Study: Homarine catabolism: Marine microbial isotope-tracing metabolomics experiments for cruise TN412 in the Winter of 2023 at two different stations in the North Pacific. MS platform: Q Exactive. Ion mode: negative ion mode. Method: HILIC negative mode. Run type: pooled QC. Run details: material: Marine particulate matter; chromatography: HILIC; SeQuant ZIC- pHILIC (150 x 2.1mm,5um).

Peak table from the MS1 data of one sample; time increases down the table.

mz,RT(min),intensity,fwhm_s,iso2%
210.842,11.30,5.3e4,4,-
208.845,11.30,5.1e4,6,-
74.961,11.32,2.5e5,10,-
182.930,11.32,1.9e5,4,-
108.936,11.32,1.4e5,8,-
76.958,11.32,1.2e5,10,-
164.839,11.32,5.9e4,6,-
166.833,11.32,4.6e4,8,-
110.933,11.32,4.5e4,8,-
168.836,11.33,3.4e5,6,-
172.830,11.33,2.5e5,6,-
174.828,11.33,1.1e5,6,-
132.867,11.33,9.4e4,10,-
119.946,11.33,7.5e4,8,-
92.024,11.35,3.8e5,8,-
140.964,11.35,9.0e4,4,-
134.864,11.35,6.4e4,11,-
312.131,11.35,5.3e4,7,-
80.964,11.36,2.9e5,6,-
61.017,11.36,2.8e5,7,-
72.992,11.36,5.8e4,26,-
188.094,11.36,5.6e4,34,-
164.835,11.38,4.8e5,8,-
199.805,11.38,3.9e5,7,-
201.802,11.38,1.1e5,6,-
198.924,11.38,7.4e4,8,-
180.926,11.39,5.4e4,13,-
211.912,11.39,5.0e4,31,-
96.959,11.41,9.6e4,13,-
112.039,11.41,4.4e4,14,-
118.951,11.41,4.3e4,15,-
140.933,11.41,4.2e4,9,-
94.040,11.42,4.8e4,34,-
148.062,11.42,4.4e4,18,-
61.017,11.44,2.0e5,14,-
85.028,11.44,1.5e5,20,-
102.956,11.44,5.0e4,9,-
191.093,11.46,5.4e4,38,-
61.036,11.46,5.0e4,18,-
76.003,11.46,4.3e4,14,-
90.009,11.47,2.5e5,47,-
61.027,11.47,6.0e4,16,-
206.937,11.47,4.2e4,10,-
115.039,11.49,1.1e5,16,-
87.044,11.50,1.8e5,43,-
80.011,11.50,9.1e4,15,-
154.061,11.50,8.7e4,17,-
81.045,11.52,3.0e5,15,-
116.024,11.52,2.0e5,20,-
97.040,11.52,1.7e5,15,-
172.062,11.52,1.6e5,17,-
138.066,11.52,1.5e5,18,-
133.040,11.52,1.3e5,40,-
183.067,11.52,9.6e4,19,-
164.046,11.52,9.5e4,16,-
184.062,11.52,9.2e4,14,-
162.078,11.52,7.4e4,29,-
138.030,11.52,7.1e4,15,-
151.050,11.52,6.7e4,16,-
155.035,11.52,5.9e4,42,-
169.051,11.52,5.9e4,9,-
176.082,11.52,5.4e4,11,-
239.105,11.52,5.3e4,35,-
110.024,11.52,4.8e4,17,-
137.054,11.52,4.3e4,11,-
181.965,11.52,4.1e4,9,-
243.099,11.54,1.2e5,13,-
163.999,11.54,4.7e4,10,-
195.051,11.54,4.3e4,12,-
197.808,11.55,2.3e5,8,-
79.956,11.58,1.4e5,12,-
95.975,11.58,9.0e4,26,-
125.003,11.58,6.3e4,9,-
88.039,11.60,1.9e5,9,-
89.023,11.60,1.4e5,30,-
242.052,11.60,4.6e4,10,-
330.061,11.60,4.1e4,12,-
61.017,11.61,3.8e5,9,-
80.011,11.61,1.2e5,109,-
228.089,11.61,6.5e4,35,-
292.072,11.61,5.5e4,9,-
255.233,11.63,1.3e5,210,-
78.958,11.63,9.5e4,12,-
117.045,11.63,5.8e4,25,-
256.096,11.64,1.7e5,12,-
197.022,11.64,1.4e5,12,-
165.040,11.64,1.2e5,14,-
101.023,11.64,1.1e5,26,-
242.080,11.64,7.1e4,9,-
143.035,11.64,6.3e4,31,-
192.988,11.64,6.3e4,12,-
179.056,11.66,1.1e5,8,-
152.995,11.66,8.5e4,9,-
61.027,11.66,5.9e4,15,-
117.019,11.66,4.4e4,15,-
226.049,11.66,4.3e4,10,-
61.016,11.68,3.8e5,7,-
96.976,11.68,2.8e5,8,-
77.968,11.68,7.8e4,25,-
110.024,11.68,5.8e4,11,-
94.004,11.68,5.7e4,30,-
208.934,11.69,2.1e5,12,-
113.023,11.69,9.9e4,12,-
210.931,11.69,9.8e4,9,-
95.979,11.71,4.5e5,23,-
174.954,11.71,7.8e4,11,-
134.960,11.71,7.8e4,15,-
96.984,11.71,7.5e4,11,-
155.946,11.71,5.6e4,13,-
82.029,11.72,3.9e5,40,-
173.957,11.72,1.4e5,10,-
232.925,11.72,1.1e5,9,-
78.966,11.72,7.0e4,11,-
193.073,11.72,5.6e4,41,-
79.029,11.72,5.4e4,52,-
288.909,11.72,5.1e4,6,-
71.013,11.74,4.2e5,17,-
117.091,11.74,7.5e4,37,-
61.004,11.74,6.7e4,18,-
194.906,11.74,6.6e4,16,-
145.013,11.74,5.3e4,7,-
72.008,11.74,4.1e4,17,-
166.054,11.75,3.2e5,187,-
61.001,11.75,3.1e5,11,-
61.036,11.75,6.0e4,33,-
117.045,11.75,5.3e4,17,-
178.062,11.75,5.1e4,23,-
162.959,11.77,4.7e5,7,-
228.932,11.77,2.6e5,9,-
188.939,11.77,2.0e5,35,-
177.078,11.77,1.6e5,43,-
294.904,11.77,1.3e5,7,-
76.987,11.77,1.3e5,17,-
216.089,11.77,1.0e5,16,-
135.067,11.77,9.9e4,13,-
334.897,11.77,8.5e4,17,-
98.035,11.77,8.5e4,10,-
178.036,11.77,7.9e4,13,-
165.077,11.77,7.9e4,25,-
151.062,11.77,6.7e4,13,-
158.072,11.77,6.0e4,12,-
180.926,11.77,5.8e4,8,-
230.105,11.77,5.5e4,48,-
107.037,11.77,5.2e4,9,-
176.082,11.77,4.8e4,15,-
148.112,11.77,4.1e4,18,-
105.045,11.79,4.2e5,19,-
122.035,11.79,3.6e5,33,-
61.017,11.79,2.4e5,10,-
149.046,11.79,1.6e5,23,-
111.019,11.79,1.2e5,58,-
146.035,11.79,1.0e5,9,-
123.019,11.79,7.3e4,30,-
170.996,11.79,5.5e4,47,-
205.073,11.79,4.4e4,58,-
100.985,11.80,4.5e5,108,-
122.967,11.80,2.6e5,9,-
166.957,11.80,1.0e5,38,-
144.975,11.80,7.8e4,17,-
321.050,11.80,5.4e4,14,-
211.037,11.88,2.1e5,11,-
191.056,11.88,7.2e4,11,-
76.003,11.88,4.6e4,24,-
128.034,11.90,5.7e4,33,-
173.046,11.91,1.1e5,79,-
127.050,11.91,7.8e4,22,-
146.058,11.91,5.8e4,12,-
280.104,11.91,5.7e4,10,-
199.073,11.91,5.5e4,10,-
159.030,11.91,4.8e4,31,-
211.074,11.91,4.8e4,13,-
200.057,11.91,4.7e4,40,-
229.085,11.91,4.1e4,11,-
289.054,11.93,7.8e4,7,-
167.043,11.93,6.5e4,9,-
214.933,11.93,4.4e4,42,-
276.102,11.93,4.2e4,8,-
61.017,11.95,4.4e5,5,-
115.075,11.95,1.7e5,178,-
158.046,11.95,7.2e4,38,-
211.912,11.95,6.1e4,10,-
212.236,11.95,5.1e4,8,-
331.115,11.96,9.4e4,11,-
167.057,11.98,4.4e4,60,-
129.030,12.01,4.2e4,9,-
333.880,12.04,4.3e4,19,-
131.045,12.05,2.0e5,10,-
246.930,12.05,1.5e5,50,-
289.897,12.05,5.0e4,32,-
394.851,12.07,4.7e4,14,-
352.895,12.07,4.2e4,33,-
180.958,12.08,2.2e5,58,-
239.923,12.10,4.6e4,23,-
121.028,12.12,4.0e5,7,-
280.898,12.13,4.6e4,8,-
72.992,12.13,4.3e4,14,-
66.009,12.15,4.4e5,5,-
138.066,12.15,2.2e5,11,-
95.060,12.15,6.9e4,21,-
228.089,12.15,6.8e4,15,-
117.019,12.15,6.4e4,31,-
238.949,12.15,6.3e4,50,-
203.093,12.15,5.7e4,46,-
200.057,12.15,5.5e4,18,-
122.071,12.15,5.3e4,31,-
188.094,12.15,5.2e4,14,-
151.051,12.15,4.8e4,36,-
191.093,12.15,4.2e4,15,-
312.902,12.16,8.5e4,45,-
96.969,12.18,3.2e5,65,-
328.880,12.18,6.2e4,41,-
211.913,12.18,5.2e4,4,-
247.912,12.18,5.0e4,31,-
158.035,12.18,4.8e4,61,-
61.036,12.18,4.6e4,20,-
341.109,12.21,2.8e5,11,-
61.017,12.21,2.6e5,8,-
256.911,12.21,5.6e4,28,-
304.921,12.21,4.2e4,32,-
262.908,12.23,7.4e4,57,-
199.062,12.23,4.7e4,22,-
132.019,12.23,4.4e4,13,-
61.001,12.26,2.5e5,15,-
87.019,12.26,4.4e4,31,-
88.039,12.26,4.2e4,7,-
280.906,12.27,7.3e4,53,-
61.027,12.27,7.1e4,33,-
342.879,12.29,4.2e4,10,-
146.045,12.31,1.4e5,10,-
346.877,12.31,5.9e4,33,-
346.056,12.34,1.3e5,14,-
172.976,12.34,5.2e4,72,-
171.138,12.36,4.6e4,18,-
394.851,12.36,4.4e4,10,-
104.034,12.39,2.3e5,11,-
61.037,12.40,4.3e4,7,-
74.024,12.44,2.8e5,16,-
236.030,12.45,5.0e4,7,-
214.048,12.47,4.2e5,12,-
94.040,12.47,4.2e4,19,-
191.093,12.50,7.6e4,19,-
92.032,12.50,7.2e4,24,-
169.051,12.50,5.0e4,22,-
147.056,12.50,4.2e4,8,-
161.046,12.52,1.1e5,17,-
113.035,12.52,9.6e4,6,-
188.057,12.52,9.1e4,16,-
272.054,12.55,7.9e4,11,-
331.983,12.56,6.0e4,15,-
170.047,12.56,4.3e4,7,-
61.017,12.58,3.2e5,6,-
76.987,12.58,1.3e5,4,-
141.001,12.58,9.4e4,90,-
84.027,12.58,5.6e4,9,-
122.035,12.59,3.5e5,33,-
165.077,12.59,8.7e4,13,-
110.043,12.59,8.2e4,16,-
204.089,12.59,6.9e4,26,-
61.001,12.61,2.9e5,7,-
291.990,12.61,5.3e4,14,-
208.020,12.63,1.2e5,12,-
150.058,12.63,8.9e4,10,-
151.062,12.64,4.6e5,10,-
147.042,12.64,4.0e5,9,-
152.059,12.64,3.4e5,10,-
215.074,12.64,1.6e5,219,-
149.055,12.64,1.3e5,9,-
315.081,12.64,1.0e5,7,-
92.049,12.64,1.0e5,193,-
61.027,12.64,7.9e4,36,-
151.056,12.64,6.0e4,9,-
107.065,12.64,5.5e4,10,-
150.052,12.64,4.9e4,9,-
337.051,12.64,4.1e4,7,-
202.003,12.66,9.6e4,12,-
106.068,12.66,6.7e4,8,-
103.052,12.66,6.1e4,7,-
186.025,12.67,1.6e5,12,-
337.063,12.67,6.8e4,8,-
359.045,12.67,5.8e4,6,-
129.031,12.67,5.5e4,8,-
134.047,12.67,4.9e4,23,-
169.024,12.67,4.4e4,9,-
226.018,12.69,7.5e4,14,-
194.997,12.69,7.1e4,9,-
148.046,12.69,5.0e4,9,-
110.024,12.69,4.9e4,30,-
101.035,12.69,4.5e4,36,-
105.045,12.70,4.5e5,46,-
144.056,12.70,1.6e5,7,-
198.078,12.70,1.2e5,7,-
216.089,12.70,9.1e4,12,-
225.089,12.70,7.3e4,7,-
203.093,12.70,7.1e4,41,-
273.992,12.70,6.4e4,14,-
131.035,12.72,3.7e5,7,-
157.051,12.72,2.8e5,7,-
90.009,12.72,2.3e5,8,-
189.078,12.72,1.8e5,7,-
177.078,12.72,1.5e5,7,-
119.024,12.72,1.3e5,7,-
89.013,12.72,1.3e5,6,-
173.083,12.72,1.2e5,7,-
184.062,12.72,1.1e5,6,-
84.019,12.72,9.7e4,7,-
226.054,12.72,9.4e4,130,-
115.029,12.72,6.7e4,6,-
94.004,12.72,6.4e4,30,-
183.067,12.72,6.0e4,4,-
158.035,12.72,5.3e4,5,-
61.986,12.72,4.6e4,16,-
199.073,12.72,4.4e4,22,-
93.033,12.73,2.1e5,218,-
339.025,12.75,5.4e4,9,-
131.082,12.75,4.9e4,7,-
339.037,12.78,1.9e5,11,-
361.006,12.78,4.7e4,4,-
181.014,12.80,8.8e4,10,-
205.159,12.80,8.1e4,36,-
249.970,12.80,7.0e4,127,-
361.019,12.80,6.4e4,8,-
61.017,12.81,3.0e5,6,-
193.071,12.81,1.2e5,15,-
66.009,12.83,4.1e5,5,-
119.024,12.83,1.2e5,24,-
135.055,12.83,1.1e5,35,-
160.061,12.83,9.9e4,10,-
76.003,12.83,6.7e4,33,-
178.062,12.83,6.0e4,30,-
243.100,12.83,5.5e4,16,-
94.040,12.83,5.4e4,3,-
122.071,12.83,5.2e4,12,-
237.089,12.83,5.0e4,22,-
84.044,12.83,4.5e4,31,-
188.094,12.83,4.1e4,65,-
78.958,12.86,5.4e4,22,-
61.017,12.88,4.2e5,5,-
212.236,12.88,4.2e4,8,-
214.081,12.89,1.4e5,163,-
194.004,12.89,5.2e4,8,-
135.970,12.89,4.2e4,14,-
159.030,12.91,6.7e4,21,-
155.035,12.91,4.2e4,42,-
88.039,12.92,7.8e4,12,-
154.011,12.94,1.1e5,7,-
112.984,12.94,4.4e4,14,-
116.927,12.97,1.4e5,105,-
69.008,13.02,1.3e5,19,-
139.050,13.02,8.0e4,32,-
94.040,13.02,5.2e4,12,-
206.937,13.02,4.2e4,6,-
122.035,13.03,3.8e5,19,-
107.024,13.03,2.4e5,40,-
125.035,13.03,1.2e5,15,-
184.062,13.03,8.5e4,24,-
210.078,13.03,8.1e4,17,-
174.067,13.03,8.0e4,17,-
179.057,13.03,6.0e4,52,-
191.057,13.03,5.8e4,33,-
205.073,13.03,5.6e4,17,-
200.057,13.03,4.7e4,22,-
169.051,13.05,5.8e4,24,-
176.046,13.05,5.0e4,24,-
341.109,13.05,4.2e4,20,-
228.932,13.08,1.2e5,118,-
211.912,13.08,6.5e4,22,-
169.098,13.08,4.6e4,32,-
244.904,13.08,4.2e4,15,-
61.017,13.09,4.5e5,6,-
141.001,13.09,8.8e4,79,-
162.078,13.09,6.9e4,24,-
107.037,13.09,6.2e4,12,-
73.016,13.09,4.6e4,8,-
132.019,13.09,4.4e4,51,-
158.035,13.11,4.3e4,45,-
133.040,13.12,1.2e5,17,-
103.998,13.12,9.7e4,75,-
149.054,13.12,5.4e4,9,-
177.041,13.12,4.4e4,22,-
292.906,13.14,4.1e4,27,-
415.146,13.15,1.9e5,12,-
121.040,13.15,1.8e5,34,-
105.045,13.17,4.7e5,81,-
114.019,13.17,9.0e4,20,-
196.062,13.17,6.4e4,13,-
259.920,13.17,4.3e4,10,-
158.072,13.19,5.7e4,54,-
129.018,13.20,5.0e4,21,-
115.003,13.20,4.4e4,35,-
61.037,13.20,4.1e4,8,-
171.006,13.26,1.7e5,14,-
61.017,13.28,3.7e5,8,-
143.035,13.28,4.5e4,5,-
61.017,13.29,3.1e5,7,-
148.961,13.29,1.1e5,35,-
165.019,13.29,8.6e4,13,-
211.912,13.29,5.9e4,33,-
76.987,13.31,7.9e4,10,-
147.029,13.33,2.8e5,10,-
323.029,13.34,8.0e4,11,-
